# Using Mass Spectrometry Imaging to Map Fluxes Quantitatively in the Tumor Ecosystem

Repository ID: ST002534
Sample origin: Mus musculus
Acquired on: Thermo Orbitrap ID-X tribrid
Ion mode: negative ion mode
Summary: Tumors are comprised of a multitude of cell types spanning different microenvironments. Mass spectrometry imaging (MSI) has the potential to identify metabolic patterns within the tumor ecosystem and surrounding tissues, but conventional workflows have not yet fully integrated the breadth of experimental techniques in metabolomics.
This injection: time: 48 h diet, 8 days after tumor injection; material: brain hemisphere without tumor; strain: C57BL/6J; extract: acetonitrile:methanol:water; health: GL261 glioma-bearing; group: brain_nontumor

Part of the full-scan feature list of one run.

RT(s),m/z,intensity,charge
106,225.161,1.8e3,-
106,313.093,1.5e3,-
108,133.992,2.8e4,-
108,237.125,2.6e4,1
108,452.279,1.6e4,1
108,557.326,7.9e3,-
108,117.056,3.6e3,-
108,223.036,3.2e3,-
108,80.965,2.7e3,-
108,568.269,1.7e3,-
108,159.030,1.6e3,-
110,87.008,2.3e4,-
110,90.027,1.3e4,-
110,175.025,1.3e4,-
110,129.056,1.1e4,-
110,155.035,1.0e4,-
110,133.087,9.3e3,-
110,147.066,8.8e3,-
110,634.153,8.8e3,-
110,145.051,7.5e3,-
110,123.902,7.5e3,-
110,131.034,7.4e3,-
110,79.957,6.5e3,-
110,122.044,6.1e3,-
110,187.098,6.1e3,-
110,97.029,5.9e3,-
110,125.024,5.7e3,-
110,178.051,5.5e3,-
110,123.045,5.1e3,-
110,183.066,4.5e3,-
110,221.046,4.4e3,-
110,189.004,4.3e3,-
110,469.102,3.2e3,-
110,157.051,3.0e3,-
110,111.045,2.7e3,-
110,125.900,2.6e3,-
110,138.020,2.5e3,-
110,339.200,2.3e3,-
110,201.077,2.2e3,-
110,125.899,2.0e3,-
110,150.056,2.0e3,-
110,165.019,2.0e3,-
110,127.076,1.7e3,-
110,215.093,1.7e3,-
110,158.082,1.6e3,-
112,157.014,3.1e4,-
112,471.262,1.8e4,2
112,164.002,1.8e4,-
112,125.036,1.5e4,-
112,101.943,1.5e4,-
112,113.024,1.2e4,-
112,133.051,1.2e4,-
112,221.030,1.2e4,-
112,137.036,9.6e3,-
112,191.020,9.4e3,-
112,101.942,8.7e3,-
112,101.998,8.7e3,-
112,183.030,8.0e3,-
112,72.993,8.0e3,-
112,79.030,7.6e3,-
112,83.014,7.5e3,-
112,102.055,7.1e3,-
112,173.046,7.1e3,-
112,95.014,6.7e3,-
112,258.146,5.3e3,-
112,161.045,5.2e3,-
112,131.071,5.1e3,-
112,177.040,4.9e3,-
112,155.002,4.6e3,-
112,173.082,4.2e3,-
112,151.051,4.2e3,-
112,201.040,4.2e3,-
112,189.040,4.0e3,-
112,189.077,3.7e3,-
112,173.009,3.5e3,-
112,127.040,3.4e3,-
112,136.040,3.3e3,-
112,95.025,3.0e3,-
112,175.061,3.0e3,-
112,187.061,2.7e3,-
112,143.071,2.4e3,-
112,86.025,2.1e3,-
112,203.092,2.0e3,-
112,74.025,1.8e3,-
113,186.046,1.7e4,-
113,161.009,1.0e4,-
113,189.004,1.0e4,-
113,130.051,1.0e4,-
113,247.064,8.9e3,-
113,189.034,4.1e3,-
113,140.986,3.8e3,-
113,380.258,3.8e3,-
113,135.030,3.7e3,-
113,74.991,2.7e3,-
113,115.076,2.7e3,-
113,248.080,2.5e3,-
113,147.030,2.5e3,-
115,117.019,1.7e4,-
115,281.100,1.6e4,-
115,181.051,1.0e4,1
115,88.041,9.8e3,-
115,149.046,2.4e3,-
115,137.061,1.9e3,-
115,319.048,1.8e3,-
115,254.698,1.7e3,-
117,188.906,2.5e3,-
117,400.054,1.5e3,-
119,218.099,5.9e3,-
119,146.966,4.1e3,-
119,146.082,3.5e3,-
119,309.113,2.7e3,-
119,322.078,2.2e3,-
119,252.088,1.8e3,-
121,166.054,2.0e4,-
121,88.041,1.8e4,-
121,235.954,4.9e3,-
121,201.058,4.4e3,-
121,311.170,4.2e3,-
121,316.121,3.3e3,-
121,89.017,2.9e3,-
123,89.029,8.7e3,-
123,336.899,2.7e3,-
123,89.035,2.2e3,-
123,89.038,2.2e3,-
123,298.990,1.9e3,-
124,89.028,9.8e3,-
124,89.013,3.4e3,-
124,89.034,3.0e3,-
124,708.344,2.5e3,-
124,273.077,1.7e3,-
126,89.019,5.8e3,-
126,325.185,3.5e3,-
126,88.773,2.9e3,-
126,348.953,2.7e3,-
126,89.277,1.6e3,-
128,270.977,1.6e4,-
128,187.038,1.5e4,-
128,89.004,7.6e3,-
128,89.044,7.0e3,-
128,89.030,6.8e3,-
128,115.021,6.3e3,-
128,89.032,6.1e3,-
128,89.033,6.0e3,-
128,89.016,4.2e3,-
128,89.035,3.8e3,-
128,192.998,3.8e3,-
128,88.998,2.7e3,-
128,89.036,2.6e3,-
128,88.973,2.4e3,-
128,167.035,1.9e3,-
128,88.990,1.5e3,-
130,134.047,1.9e4,-
130,173.495,1.3e4,-
130,187.037,5.0e3,-
130,723.355,1.8e3,-
130,272.973,1.8e3,-
130,570.170,1.5e3,-
132,129.019,1.2e4,-
132,269.981,4.3e3,-
132,288.987,3.7e3,-
132,89.049,3.0e3,-
132,88.992,2.8e3,-
132,88.999,2.7e3,-
132,271.975,2.2e3,-
132,89.076,2.1e3,-
132,88.973,1.9e3,-
132,88.997,1.9e3,-
132,774.541,1.9e3,-
132,89.052,1.9e3,-
132,203.104,1.8e3,-
132,339.201,1.6e3,-
133,270.975,2.2e4,-
133,135.045,8.1e3,-
133,154.947,7.8e3,-
133,89.004,7.5e3,-
133,89.044,6.5e3,-
133,89.031,4.9e3,-
133,163.040,4.7e3,-
133,160.062,4.5e3,-
133,269.979,4.5e3,-
133,89.045,3.8e3,-
133,722.349,3.0e3,3
133,178.018,2.0e3,-
133,663.571,1.5e3,-
135,166.054,3.1e4,-
135,101.024,8.6e3,-
135,325.185,2.6e3,-
135,348.954,1.8e3,-
135,795.564,1.5e3,-
137,152.002,2.2e4,-
137,93.001,1.2e4,-
137,119.035,5.2e3,-
137,766.544,1.9e3,-
137,337.899,1.9e3,-
139,172.958,1.7e4,-
139,175.025,1.2e4,-
139,258.922,5.4e3,-
139,298.990,4.7e3,-
139,396.865,1.9e3,-
139,468.242,1.7e3,-
141,194.906,2.1e4,-
141,130.931,6.8e3,-
141,77.970,6.7e3,-
141,272.884,5.4e3,-
141,92.022,4.8e3,-
141,132.929,3.1e3,-
141,195.906,3.0e3,-
141,73.030,2.9e3,-
141,372.972,2.9e3,-
141,113.024,2.6e3,-
141,163.025,2.2e3,-
141,116.035,2.0e3,-
141,173.958,2.0e3,-
141,414.877,2.0e3,-
141,242.177,1.6e3,-
143,154.947,2.0e4,-
143,169.018,1.5e4,-
143,101.025,1.5e4,-
143,79.957,1.3e4,-
143,157.123,9.6e3,-
143,83.025,9.1e3,-
143,106.981,7.3e3,-
143,336.899,6.9e3,-
143,235.954,6.3e3,-
143,111.009,6.3e3,-
143,78.967,5.8e3,-
143,99.926,5.5e3,-
143,171.030,5.1e3,-
143,173.496,4.9e3,-
143,198.954,4.7e3,-
143,199.038,4.4e3,-
143,276.932,3.4e3,-
143,173.082,2.6e3,-
143,335.902,2.3e3,-
143,130.087,2.3e3,-
143,257.925,1.9e3,-
143,360.991,1.7e3,-
143,723.016,1.7e3,-
143,292.892,1.6e3,-
145,96.978,1.8e4,-
145,187.025,1.2e4,1
145,107.036,6.3e3,-
145,93.019,4.2e3,-
145,474.845,2.6e3,-
145,117.056,2.5e3,-
145,117.019,2.4e3,-
145,161.009,1.7e3,-
145,171.066,1.4e3,-
147,79.957,2.7e4,-
147,93.001,2.1e4,-
147,403.946,4.2e3,-
147,325.968,4.2e3,-
147,140.986,3.0e3,-
147,100.986,2.3e3,-
147,143.108,2.3e3,-
147,74.025,1.7e3,-
147,255.089,1.7e3,-
148,107.036,2.3e4,-
148,191.020,1.5e4,-
148,91.021,1.5e4,-
148,135.044,1.3e4,-
148,99.009,1.1e4,-
148,75.009,6.9e3,-
148,87.045,5.5e3,-
148,123.902,2.2e3,-
148,83.014,2.0e3,-
148,142.051,1.8e3,-
150,106.981,2.3e4,-
150,80.965,5.4e3,-
150,121.030,5.1e3,-
150,153.002,4.7e3,-
150,708.686,3.3e3,-
150,179.059,2.9e3,-
150,115.040,2.6e3,-
150,152.999,2.2e3,-
150,441.083,1.7e3,-
152,145.051,1.4e3,-
154,173.494,8.5e3,-
154,96.985,4.2e3,-
154,99.020,3.5e3,-
154,102.056,3.2e3,-
154,91.030,3.2e3,-
154,115.076,2.9e3,-
154,723.360,1.7e3,-
156,107.035,1.4e4,-
156,159.030,5.7e3,-
156,359.125,4.5e3,-
156,74.991,4.1e3,-
156,79.030,3.8e3,-
156,134.040,3.8e3,-
156,134.009,3.0e3,-
156,134.039,2.8e3,-
156,556.173,2.5e3,-
156,134.060,2.3e3,-
156,134.062,2.3e3,-
156,834.520,1.9e3,-
156,97.041,1.8e3,-
156,134.033,1.6e3,-
157,448.043,1.5e4,1
157,111.009,1.0e4,-
157,77.970,9.1e3,-
157,540.179,7.2e3,-
157,116.035,7.0e3,-
157,134.042,5.9e3,-
157,135.048,5.9e3,-
157,533.167,5.5e3,-
157,637.163,4.6e3,1
157,477.180,4.1e3,-
157,141.019,3.8e3,-
157,134.035,3.8e3,-
157,134.010,3.7e3,-
157,98.025,3.6e3,-
157,715.141,3.2e3,1
157,170.997,2.8e3,-
157,148.040,2.7e3,-
157,134.085,2.7e3,-
157,138.020,2.2e3,-
157,134.030,1.9e3,-
157,133.583,1.6e3,-
157,149.047,1.4e3,-
159,541.175,2.6e4,1
159,448.041,1.7e4,1
159,99.009,1.4e4,-
159,199.025,1.2e4,1
159,404.033,1.1e4,1
159,121.030,1.0e4,-
159,186.046,9.3e3,-
159,302.067,9.2e3,-
159,466.121,8.8e3,1
159,124.991,8.2e3,-
159,155.002,6.7e3,-
159,99.926,6.7e3,-
159,87.045,6.4e3,-
159,526.020,5.6e3,1
159,197.043,5.5e3,-
159,130.051,5.2e3,-
159,284.268,5.2e3,-
159,221.012,5.0e3,-
159,477.177,5.0e3,-
159,130.087,4.1e3,-
159,143.108,3.5e3,-
159,332.061,3.4e3,-
159,304.064,3.3e3,-
159,715.132,3.0e3,1
159,177.034,2.8e3,-
159,356.122,2.7e3,-
159,366.016,2.6e3,-
159,364.107,2.3e3,-
159,108.033,2.2e3,-
159,89.028,2.2e3,-
159,133.039,2.2e3,-
159,94.984,1.8e3,-
159,636.166,1.7e3,-
159,419.100,1.6e3,-
159,68.996,1.6e3,-
161,329.085,3.1e4,1
161,288.072,2.0e4,1
161,175.025,1.8e4,-
161,133.051,1.7e4,-
161,555.170,1.5e4,-
161,266.086,1.3e4,1
161,75.009,1.3e4,-
161,147.030,1.1e4,-
161,161.009,9.5e3,-
161,357.089,8.4e3,-
161,134.042,7.6e3,-
161,235.040,6.9e3,-
161,540.174,6.8e3,-
161,637.157,6.2e3,-
161,447.046,6.1e3,-
161,266.084,5.7e3,-
161,834.533,5.6e3,-
161,542.173,5.2e3,-
161,134.058,4.0e3,-
161,482.256,3.9e3,2
161,466.103,3.3e3,-
161,74.025,3.0e3,-
161,129.056,2.9e3,-
161,350.109,2.9e3,-
161,115.040,2.8e3,-
161,401.145,2.6e3,-
161,350.072,2.6e3,-
161,440.107,2.5e3,-
161,311.169,2.5e3,-
161,73.030,2.4e3,-
161,87.004,2.3e3,-
161,603.997,2.3e3,-
161,156.029,2.2e3,-
161,351.067,2.2e3,-
161,313.092,2.2e3,-
161,147.066,1.8e3,-
161,96.960,1.7e3,-
161,364.067,1.6e3,-
161,137.027,1.6e3,-
161,134.036,1.6e3,-
161,146.025,1.4e3,-
163,155.010,1.6e4,-
163,78.959,6.8e3,-
163,344.036,3.6e3,-
163,134.084,3.1e3,-
